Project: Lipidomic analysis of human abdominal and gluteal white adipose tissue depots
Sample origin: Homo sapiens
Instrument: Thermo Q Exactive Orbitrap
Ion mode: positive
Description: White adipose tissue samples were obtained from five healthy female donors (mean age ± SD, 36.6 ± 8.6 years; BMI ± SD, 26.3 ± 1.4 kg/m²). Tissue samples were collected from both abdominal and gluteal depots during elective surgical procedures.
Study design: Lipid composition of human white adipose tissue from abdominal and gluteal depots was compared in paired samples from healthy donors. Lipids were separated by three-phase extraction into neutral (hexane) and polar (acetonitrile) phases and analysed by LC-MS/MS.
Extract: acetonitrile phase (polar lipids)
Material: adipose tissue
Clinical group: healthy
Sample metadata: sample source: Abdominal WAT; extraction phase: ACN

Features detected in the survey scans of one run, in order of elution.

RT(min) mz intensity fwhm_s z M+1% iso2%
1.69 291.2315 7.6e4 59 - - -
1.69 415.1067 6.5e4 11 - - -
1.69 442.1256 6.3e4 13 - - -
1.69 261.2218 6.0e4 69 - - -
1.74 269.2481 3.0e5 13 - - -
1.74 660.4910 1.1e5 11 - - -
1.74 314.3058 8.5e4 16 - - -
1.74 499.0798 7.6e4 13 - - -
1.74 493.1233 6.5e4 11 - - -
1.74 571.4615 5.1e4 19 - - -
1.78 616.4641 1.7e5 11 - - -
1.78 345.2405 6.1e4 27 - - -
1.78 270.3161 5.6e4 21 - - -
1.78 254.1392 3.8e4 24 - - -
1.83 608.3916 5.7e5 13 - - -
1.83 613.3471 4.0e5 8 - - -
1.83 280.2640 3.9e5 11 - - -
1.83 320.2566 3.5e5 11 - - -
1.83 343.3325 2.2e5 8 - - -
1.83 572.4373 2.0e5 11 - - -
1.83 319.2848 1.7e5 13 - - -
1.83 398.3272 1.3e5 48 - - -
1.83 324.2538 1.3e5 13 - - -
1.83 311.8690 6.3e4 115 - - -
1.83 307.8574 4.4e4 32 - - -
1.87 548.3477 5.4e5 11 - - -
1.87 504.3212 5.1e5 11 - - -
1.87 460.2947 4.7e5 11 - - -
1.87 592.3738 4.2e5 11 - - -
1.87 424.3642 4.1e5 13 1 22 -
1.87 556.4430 3.4e5 13 1 32 -
1.87 336.3114 3.2e5 13 - - -
1.87 380.3379 3.1e5 11 - - -
1.87 314.3422 2.7e5 8 - - -
1.87 528.4114 2.4e5 13 - - -
1.87 296.2591 1.7e5 13 - - -
1.87 453.3464 1.5e5 13 - - -
1.87 372.3115 1.4e5 35 - - -
1.87 532.3855 1.4e5 13 - - -
1.87 363.3110 1.3e5 11 - - -
